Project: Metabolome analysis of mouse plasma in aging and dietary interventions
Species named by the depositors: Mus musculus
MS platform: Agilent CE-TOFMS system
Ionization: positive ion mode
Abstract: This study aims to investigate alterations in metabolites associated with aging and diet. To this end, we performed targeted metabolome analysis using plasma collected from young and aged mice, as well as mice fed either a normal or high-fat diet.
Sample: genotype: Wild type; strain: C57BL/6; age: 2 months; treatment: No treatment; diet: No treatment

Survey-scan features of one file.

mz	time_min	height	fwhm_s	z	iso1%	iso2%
297.239	24.06	2.5e3	7	-	-	-
67.238	24.07	2.8e3	7	-	-	-
182.033	24.08	3.0e3	17	-	-	-
385.291	24.08	2.5e3	28	-	-	-
66.181	24.10	1.3e4	19	-	-	-
66.794	24.14	3.7e3	7	-	-	-
385.298	24.14	2.5e3	15	-	-	-
97.202	24.15	2.5e3	7	-	-	-
165.005	24.16	2.5e3	7	-	-	-
183.211	24.18	2.6e3	29	-	-	-
425.212	24.19	6.3e3	5	-	-	-
51.106	24.19	2.5e3	7	-	-	-
68.018	24.25	4.3e3	17	-	-	-
68.075	24.25	2.5e3	21	-	-	-
66.399	24.26	5.8e3	7	-	-	-
116.986	24.26	5.1e3	22	-	-	-
117.010	24.26	3.1e3	22	-	-	-
66.912	24.27	3.4e3	3	-	-	-
65.996	24.28	8.8e3	7	-	-	-
107.072	24.29	3.9e3	69	-	-	-
83.149	24.31	3.1e3	12	-	-	-
66.530	24.32	4.8e3	7	-	-	-
67.332	24.32	2.7e3	6	-	-	-
67.285	24.32	2.6e3	7	-	-	-
162.990	24.34	4.2e3	8	-	-	-
97.202	24.36	2.6e3	6	-	-	-
66.446	24.37	5.3e3	5	-	-	-
162.995	24.37	3.8e3	10	-	-	-
182.038	24.41	2.9e3	11	-	-	-
67.181	24.42	3.3e3	9	-	-	-
487.366	24.44	2.8e3	4	-	-	-
68.075	24.45	2.5e3	6	-	-	-
87.080	24.51	2.8e3	127	-	-	-
66.559	24.52	4.9e3	6	-	-	-
116.996	24.56	5.2e3	9	-	-	-
165.058	24.56	3.3e3	39	-	-	-
64.984	24.56	2.6e3	6	-	-	-
66.028	24.58	8.6e3	7	-	-	-
66.507	24.59	5.1e3	6	-	-	-
68.023	24.59	4.1e3	8	-	-	-
134.997	24.65	5.9e3	9	-	-	-
487.358	24.65	3.2e3	63	-	-	-
66.997	24.65	3.0e3	6	-	-	-
297.239	24.66	2.6e3	23	-	-	-
65.543	24.67	2.4e4	9	-	-	-
162.991	24.70	4.4e3	7	-	-	-
83.149	24.72	2.8e3	15	-	-	-
51.106	24.72	2.6e3	36	-	-	-
67.209	24.74	3.0e3	3	-	-	-
67.238	24.76	2.9e3	11	-	-	-
67.313	24.76	2.5e3	5	-	-	-
385.298	24.78	2.5e3	5	-	-	-
66.181	24.79	1.3e4	10	-	-	-
66.455	24.79	5.4e3	5	-	-	-
66.160	24.82	1.2e4	5	-	-	-
116.986	24.82	4.1e3	8	-	-	-
107.072	24.82	3.7e3	23	-	-	-
413.323	24.82	3.6e3	26	-	-	-
117.010	24.82	2.7e3	8	-	-	-
66.516	24.84	4.8e3	6	-	-	-
66.206	24.86	9.0e3	7	-	-	-
68.021	24.87	3.9e3	31	-	-	-
68.017	24.89	4.3e3	12	-	-	-
182.033	24.90	3.5e3	37	-	-	-
83.149	24.90	2.8e3	4	-	-	-
65.874	24.91	1.1e4	7	-	-	-
117.010	24.91	2.6e3	5	-	-	-
182.038	24.92	3.1e3	8	-	-	-
297.245	24.92	2.8e3	9	-	-	-
116.986	24.94	4.3e3	5	-	-	-
311.260	24.96	4.4e3	4	-	-	-
66.521	24.97	4.9e3	5	-	-	-
66.159	24.98	1.2e4	5	-	-	-
64.980	24.99	2.7e3	10	-	-	-
66.028	25.00	8.7e3	5	-	-	-
151.090	25.00	4.1e3	92	-	-	-
51.105	25.00	2.6e3	35	-	-	-
135.002	25.01	6.9e3	61	-	-	-
116.996	25.02	6.3e3	3	-	-	-
162.990	25.02	5.0e3	43	1	18	-
165.058	25.04	3.5e3	203	-	-	-
66.983	25.05	3.1e3	9	-	-	-
97.211	25.09	2.5e3	3	-	-	-
117.010	25.10	3.0e3	25	-	-	-
116.986	25.12	4.6e3	25	-	-	-
68.076	25.12	2.5e3	5	-	-	-
66.160	25.15	1.2e4	3	-	-	-
66.888	25.17	3.3e3	5	-	-	-
66.024	25.18	8.8e3	12	-	-	-
67.398	25.20	2.7e3	8	-	-	-
66.028	25.22	8.3e3	5	-	-	-
66.559	25.22	4.9e3	7	-	-	-
67.237	25.22	2.7e3	6	-	-	-
135.001	25.24	6.5e3	7	-	-	-
66.408	25.24	5.9e3	9	-	-	-
66.714	25.26	4.2e3	9	-	-	-
83.149	25.27	3.1e3	21	-	-	-
68.080	25.30	2.7e3	8	-	-	-
65.958	25.32	8.9e3	9	-	-	-
107.072	25.32	4.1e3	56	-	-	-
64.979	25.32	2.6e3	11	-	-	-
135.002	25.36	6.0e3	12	-	-	-
66.512	25.37	4.8e3	6	-	-	-
385.298	25.37	2.5e3	17	-	-	-
87.080	25.40	2.5e3	19	-	-	-
149.007	25.42	2.4e4	11	-	-	-
66.024	25.42	8.4e3	7	-	-	-
182.033	25.42	3.2e3	72	-	-	-
68.071	25.42	2.6e3	6	-	-	-
66.502	25.44	5.1e3	5	-	-	-
65.939	25.45	9.4e3	9	-	-	-
355.281	25.46	5.8e3	72	-	-	-
68.998	25.47	5.9e3	145	-	-	-
134.997	25.48	6.5e3	11	-	-	-
68.023	25.49	4.1e3	12	-	-	-
84.073	25.49	2.5e3	7	-	-	-
385.291	25.50	2.5e3	32	-	-	-
65.569	25.51	2.2e4	8	-	-	-
425.213	25.51	6.5e3	9	-	-	-
66.160	25.54	1.3e4	41	-	-	-
65.827	25.54	1.2e4	5	-	-	-
67.276	25.55	2.4e3	5	-	-	-
64.980	25.57	2.6e3	7	-	-	-
116.996	25.58	5.4e3	5	-	-	-
66.761	25.58	3.9e3	7	-	-	-
162.990	25.58	3.6e3	7	-	-	-
487.366	25.59	3.1e3	5	-	-	-
87.081	25.60	2.5e3	17	-	-	-
67.025	25.61	3.1e3	5	-	-	-
65.775	25.64	1.3e4	6	-	-	-
68.017	25.65	4.2e3	17	-	-	-
151.095	25.66	3.7e3	5	-	-	-
67.021	25.66	3.4e3	9	-	-	-
413.331	25.67	3.5e3	5	-	-	-
83.149	25.67	3.0e3	14	-	-	-
134.997	25.74	6.9e3	6	-	-	-
66.780	25.74	3.8e3	6	-	-	-
66.639	25.75	4.5e3	7	-	-	-
66.700	25.75	4.0e3	6	-	-	-
66.587	25.77	4.6e3	4	-	-	-
369.301	25.77	4.5e3	201	-	-	-
68.021	25.77	4.4e3	11	-	-	-
66.954	25.79	3.2e3	4	-	-	-
65.874	25.80	1.1e4	7	-	-	-
66.709	25.82	3.9e3	5	-	-	-
64.980	25.82	2.5e3	11	-	-	-
429.319	25.82	2.4e3	238	-	-	-
135.002	25.84	6.1e3	4	-	-	-
311.254	25.84	4.6e3	54	-	-	-
67.162	25.84	3.4e3	9	-	-	-
311.260	25.88	4.6e3	3	-	-	-
151.090	25.88	4.0e3	28	-	-	-
66.808	25.88	3.7e3	8	-	-	-
66.230	25.90	8.3e3	4	-	-	-
74.135	25.90	2.6e3	9	-	-	-
66.196	25.94	9.8e3	6	-	-	-
66.634	25.94	4.3e3	5	-	-	-
425.212	25.95	6.8e3	9	-	-	-
134.997	25.95	5.7e3	8	-	-	-
66.756	25.95	3.9e3	7	-	-	-
68.071	25.95	2.5e3	3	-	-	-
116.986	25.97	5.3e3	12	-	-	-
117.010	25.97	3.1e3	12	-	-	-
65.939	25.98	9.2e3	5	-	-	-
66.258	26.01	7.4e3	7	-	-	-
67.011	26.01	3.0e3	7	-	-	-
67.285	26.01	2.7e3	9	-	-	-
311.254	26.02	4.9e3	181	-	-	-
183.211	26.02	2.7e3	111	-	-	-
68.023	26.04	4.1e3	13	-	-	-
107.072	26.04	3.3e3	15	-	-	-
65.921	26.06	9.8e3	5	-	-	-
66.672	26.06	4.0e3	4	-	-	-
66.992	26.06	3.3e3	5	-	-	-
297.238	26.06	2.5e3	6	-	-	-
385.291	26.09	2.6e3	19	-	-	-
67.030	26.10	3.2e3	5	-	-	-
425.213	26.11	6.6e3	7	-	-	-
67.257	26.11	2.8e3	7	-	-	-
116.997	26.12	5.3e3	7	-	-	-
162.995	26.14	4.0e3	12	-	-	-
369.295	26.14	3.8e3	3	-	-	-
385.298	26.14	2.5e3	8	-	-	-
425.219	26.17	6.8e3	14	-	-	-
134.997	26.18	5.9e3	9	-	-	-
66.024	26.19	8.6e3	12	-	-	-
64.018	26.20	4.8e3	689	-	-	-
84.962	26.20	3.3e3	31	-	-	-
67.233	26.20	2.8e3	5	-	-	-
164.984	26.20	2.6e3	34	-	-	-
67.200	26.21	3.0e3	12	-	-	-
83.149	26.22	3.0e3	18	-	-	-
66.484	26.24	5.0e3	4	-	-	-
66.964	26.25	3.2e3	5	-	-	-
151.095	26.26	3.4e3	5	-	-	-
135.001	26.29	6.5e3	10	-	-	-
66.352	26.29	6.2e3	7	-	-	-
97.216	26.35	3.3e3	8	-	-	-
68.020	26.36	4.1e3	20	-	-	-
66.785	26.36	3.7e3	5	-	-	-
66.253	26.37	7.5e3	5	-	-	-
116.986	26.39	4.5e3	5	-	-	-
66.719	26.41	3.9e3	5	-	-	-
87.080	26.41	2.7e3	46	-	-	-
117.010	26.44	2.9e3	5	-	-	-
66.437	26.45	5.5e3	5	-	-	-
67.021	26.45	3.4e3	5	-	-	-
83.149	26.45	3.2e3	27	-	-	-
107.072	26.46	4.0e3	66	-	-	-
385.291	26.46	2.4e3	11	1	27	-
65.672	26.47	1.7e4	7	-	-	-
425.220	26.47	6.7e3	9	-	-	-
297.245	26.48	2.6e3	32	-	-	-
116.997	26.49	5.4e3	3	-	-	-
66.870	26.50	3.6e3	5	-	-	-
67.166	26.50	3.4e3	8	-	-	-
51.106	26.50	2.8e3	122	-	-	-
74.135	26.51	2.5e3	5	-	-	-
64.975	26.51	2.5e3	8	-	-	-
66.160	26.52	1.2e4	5	-	-	-
66.615	26.57	4.4e3	8	-	-	-
66.024	26.61	8.5e3	3	-	-	-
457.353	26.65	3.1e3	523	-	-	-
297.239	26.66	2.5e3	8	-	-	-
66.554	26.67	4.7e3	5	-	-	-
68.023	26.67	4.4e3	5	-	-	-
66.794	26.67	3.8e3	5	-	-	-
66.588	26.68	4.6e3	8	-	-	-
107.069	26.72	3.5e3	6	-	-	-
66.159	26.74	1.3e4	9	-	-	-
116.996	26.74	6.4e3	11	-	-	-
134.996	26.74	6.0e3	4	-	-	-
162.990	26.74	4.9e3	43	-	-	-
182.033	26.74	3.5e3	22	-	-	-
66.992	26.74	3.1e3	9	-	-	-
65.930	26.77	9.5e3	7	-	-	-
66.366	26.79	6.2e3	7	-	-	-
135.002	26.79	4.8e3	7	-	-	-
68.998	26.81	5.6e3	57	-	-	-
68.020	26.82	4.1e3	7	-	-	-
107.069	26.84	3.5e3	5	-	-	-
66.540	26.85	5.0e3	7	-	-	-
66.258	26.86	7.4e3	9	-	-	-
61.041	26.86	2.5e3	76	-	-	-
66.390	26.89	5.6e3	4	-	-	-
69.000	26.90	5.1e3	5	-	-	-
162.990	26.91	4.0e3	5	-	-	-
297.245	26.92	2.6e3	15	-	-	-
67.346	26.92	2.5e3	7	-	-	-
297.239	26.94	3.0e3	19	-	-	-
385.291	26.96	2.7e3	25	-	-	-
83.149	26.97	2.9e3	10	-	-	-
66.024	26.98	8.5e3	9	-	-	-
66.691	26.98	3.8e3	5	-	-	-
162.995	26.98	3.3e3	4	-	-	-
97.211	26.99	2.4e3	5	-	-	-
66.559	27.00	5.0e3	7	-	-	-
182.033	27.04	3.1e3	28	-	-	-
425.219	27.05	7.0e3	19	-	-	-
66.479	27.06	5.6e3	7	-	-	-
67.266	27.06	2.6e3	7	-	-	-
66.695	27.09	4.0e3	4	-	-	-
64.975	27.09	2.8e3	4	-	-	-
182.038	27.09	2.7e3	5	-	-	-
116.986	27.12	4.8e3	24	-	-	-
66.028	27.14	8.1e3	7	-	-	-
66.455	27.14	5.5e3	9	-	-	-
67.025	27.14	3.2e3	5	-	-	-
165.013	27.15	2.5e3	33	-	-	-
67.002	27.18	3.1e3	7	-	-	-
297.245	27.18	2.6e3	40	-	-	-
67.219	27.21	2.9e3	7	-	-	-
267.228	27.21	2.5e3	15	-	-	-
67.162	27.22	3.2e3	3	-	-	-
117.010	27.22	3.0e3	5	-	-	-
457.353	27.22	2.7e3	20	-	-	-
297.239	27.24	2.9e3	5	-	-	-
355.281	27.25	6.3e3	246	-	-	-
66.206	27.27	9.7e3	9	-	-	-
162.991	27.28	4.4e3	9	-	-	-
135.002	27.29	5.9e3	31	-	-	-
66.390	27.34	5.9e3	13	-	-	-
65.663	27.35	1.7e4	5	-	-	-
66.822	27.35	3.6e3	5	-	-	-
66.992	27.35	3.0e3	9	-	-	-
162.991	27.39	6.2e3	5	-	-	-
195.019	27.39	2.6e3	12	-	-	-
66.160	27.40	1.3e4	15	-	-	-
134.997	27.40	8.6e3	10	-	-	-
66.277	27.45	7.0e3	3	-	-	-
197.224	27.45	2.7e3	6	-	-	-
67.162	27.46	3.3e3	5	-	-	-
87.080	27.48	2.6e3	15	-	-	-
116.996	27.50	5.0e3	7	-	-	-
425.219	27.51	6.9e3	21	-	-	-
67.180	27.51	3.4e3	9	-	-	-
162.990	27.51	3.4e3	5	-	-	-
66.709	27.54	3.7e3	3	-	-	-
66.230	27.55	7.6e3	5	-	-	-
162.995	27.56	3.8e3	5	-	-	-
66.803	27.56	3.7e3	7	-	-	-
182.038	27.57	2.8e3	18	-	-	-
66.160	27.58	1.3e4	16	-	-	-
65.874	27.58	1.0e4	7	-	-	-
66.540	27.58	4.9e3	7	-	-	-
182.033	27.58	2.9e3	28	-	-	-
67.238	27.58	2.6e3	5	-	-	-
97.170	27.62	5.9e3	16	-	-	-
66.832	27.65	3.6e3	7	-	-	-
385.298	27.67	2.5e3	8	-	-	-
67.266	27.68	2.8e3	5	-	-	-
67.351	27.69	2.4e3	5	-	-	-
74.135	27.70	2.8e3	8	-	-	-
68.023	27.71	3.8e3	9	-	-	-
65.991	27.74	8.5e3	5	-	-	-
66.324	27.75	6.5e3	4	-	-	-
51.105	27.76	2.6e3	16	-	-	-
66.019	27.79	8.5e3	7	-	-	-
116.986	27.79	4.8e3	31	-	-	-
162.995	27.79	3.7e3	6	-	-	-
425.220	27.84	7.0e3	9	-	-	-
68.072	27.85	2.5e3	3	-	-	-
162.990	27.89	4.1e3	23	-	-	-
385.291	27.89	2.5e3	12	1	31	-
66.879	27.91	3.5e3	5	-	-	-
97.173	27.92	3.8e3	8	-	-	-
66.182	27.95	1.2e4	13	-	-	-
65.968	27.96	9.0e3	8	-	-	-
67.304	27.96	2.7e3	11	-	-	-
183.211	27.96	2.5e3	45	-	-	-
297.239	27.97	2.5e3	3	-	-	-
311.260	27.98	4.3e3	5	-	-	-
66.733	27.98	3.8e3	5	-	-	-
87.080	27.98	2.8e3	20	-	-	-
67.375	27.98	2.5e3	7	-	-	-
65.714	28.00	1.4e4	6	-	-	-
425.213	28.01	6.3e3	15	-	-	-
162.995	28.01	4.5e3	6	-	-	-
297.245	28.01	2.6e3	5	-	-	-
84.962	28.02	3.1e3	55	-	-	-
182.038	28.02	2.8e3	10	-	-	-
67.190	28.06	3.2e3	7	-	-	-
66.019	28.08	8.4e3	9	-	-	-
151.096	28.10	4.5e3	7	-	-	-
66.474	28.12	5.1e3	7	-	-	-
66.672	28.14	4.2e3	11	-	-	-
66.959	28.14	3.6e3	12	-	-	-
97.211	28.15	2.5e3	7	-	-	-
68.021	28.16	4.2e3	41	-	-	-
66.540	28.18	4.8e3	6	-	-	-
182.032	28.18	2.8e3	10	-	-	-
74.136	28.18	2.5e3	5	-	-	-
66.855	28.19	3.3e3	3	-	-	-
66.343	28.21	6.3e3	7	-	-	-
443.343	28.21	3.9e3	7	-	-	-
51.106	28.21	2.7e3	23	-	-	-
66.992	28.22	3.2e3	5	-	-	-
385.298	28.24	2.7e3	13	-	-	-
167.019	28.25	2.3e4	11	-	-	-
67.209	28.30	2.9e3	6	-	-	-
152.130	28.31	3.5e3	1811	-	-	-
68.072	28.34	2.7e3	6	-	-	-
66.366	28.35	6.1e3	3	-	-	-
134.997	28.36	8.0e3	11	-	-	-
162.991	28.36	5.9e3	5	-	-	-
84.962	28.36	3.2e3	9	-	-	-
68.998	28.37	5.7e3	116	-	-	-
413.323	28.38	4.0e3	371	-	-	-
83.149	28.38	3.0e3	19	-	-	-
51.106	28.38	2.7e3	25	-	-	-
65.743	28.39	1.4e4	4	-	-	-
66.403	28.41	6.4e3	7	-	-	-
135.002	28.41	5.7e3	61	-	-	-
162.995	28.42	3.7e3	15	-	-	-
67.266	28.42	2.9e3	7	-	-	-
68.075	28.42	2.4e3	5	-	-	-
457.352	28.44	3.0e3	104	-	-	-
425.220	28.45	6.9e3	87	-	-	-
97.171	28.46	6.2e3	76	-	-	-
67.162	28.46	3.4e3	7	-	-	-
87.080	28.47	2.6e3	13	-	-	-
65.944	28.48	9.2e3	3	-	-	-
66.587	28.48	4.6e3	7	-	-	-
66.756	28.49	4.1e3	5	-	-	-
182.032	28.49	3.0e3	7	-	-	-
74.135	28.50	2.6e3	6	-	-	-
66.160	28.51	1.3e4	11	-	-	-
66.230	28.51	8.1e3	7	-	-	-
66.728	28.52	4.0e3	7	-	-	-
67.200	28.52	2.9e3	5	-	-	-
66.761	28.54	4.0e3	5	-	-	-
297.239	28.54	2.5e3	8	-	-	-
267.228	28.55	2.5e3	9	-	-	-
66.554	28.57	4.8e3	5	-	-	-
65.968	28.59	8.9e3	7	-	-	-
64.988	28.59	2.7e3	5	-	-	-
182.033	28.61	3.0e3	15	-	-	-
135.001	28.64	5.6e3	5	-	-	-
116.986	28.64	4.7e3	23	-	-	-
117.010	28.64	3.2e3	23	-	-	-
